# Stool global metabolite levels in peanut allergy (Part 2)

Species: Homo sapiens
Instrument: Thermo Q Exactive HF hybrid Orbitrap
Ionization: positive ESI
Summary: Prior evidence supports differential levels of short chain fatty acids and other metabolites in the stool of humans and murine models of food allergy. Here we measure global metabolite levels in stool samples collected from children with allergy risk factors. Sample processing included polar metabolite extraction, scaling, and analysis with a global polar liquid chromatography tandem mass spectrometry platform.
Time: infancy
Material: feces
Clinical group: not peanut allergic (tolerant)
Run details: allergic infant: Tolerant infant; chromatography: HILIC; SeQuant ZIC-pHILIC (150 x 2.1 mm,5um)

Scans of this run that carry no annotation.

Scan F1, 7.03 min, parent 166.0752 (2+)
strong (>30%): 120.081
medium (5-30%): 103.055
weak (<5%): 93.070 131.049

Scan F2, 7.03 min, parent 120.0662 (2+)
strong (>30%): 103.055
medium (5-30%): 91.055 93.071 95.050
weak (<5%): 74.061 77.039 105.045

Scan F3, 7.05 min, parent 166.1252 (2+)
strong (>30%): 120.081
medium (5-30%): 103.055
weak (<5%): 93.071

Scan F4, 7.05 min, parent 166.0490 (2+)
strong (>30%): 120.081
medium (5-30%): 103.055
weak (<5%): 131.049

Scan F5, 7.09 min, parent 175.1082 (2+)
strong (>30%): 128.101
medium (5-30%): 58.066 72.082 104.071 110.078 129.104 175.109

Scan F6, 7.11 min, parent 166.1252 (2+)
strong (>30%): 120.081
medium (5-30%): 103.055
weak (<5%): 131.049

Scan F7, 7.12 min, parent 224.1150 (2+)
strong (>30%): 165.066 206.104 224.113
medium (5-30%): 60.082 96.056 166.072
weak (<5%): 119.061 120.043 121.051

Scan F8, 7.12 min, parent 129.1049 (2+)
strong (>30%): 111.082 129.105
medium (5-30%): 100.094
weak (<5%): 57.053 98.079 101.070

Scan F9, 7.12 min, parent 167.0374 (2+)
strong (>30%): 121.085
medium (5-30%): 103.040 104.058 120.081 121.032
weak (<5%): 103.055 132.053

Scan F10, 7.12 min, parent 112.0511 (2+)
strong (>30%): 112.051
medium (5-30%): 69.046 95.025 95.061
weak (<5%): 58.931 66.965 67.030 75.703 75.708 75.802 79.058 79.106 79.133 86.381 86.464 94.041 94.830 107.867

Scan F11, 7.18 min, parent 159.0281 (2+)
strong (>30%): 159.028
medium (5-30%): 54.118 70.066 72.082 75.768 79.096 79.105 79.110 79.132 86.421 86.445 86.467 94.875 94.901 96.209 113.080 113.107 154.796

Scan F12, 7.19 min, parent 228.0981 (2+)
strong (>30%): 112.051
medium (5-30%): 95.025
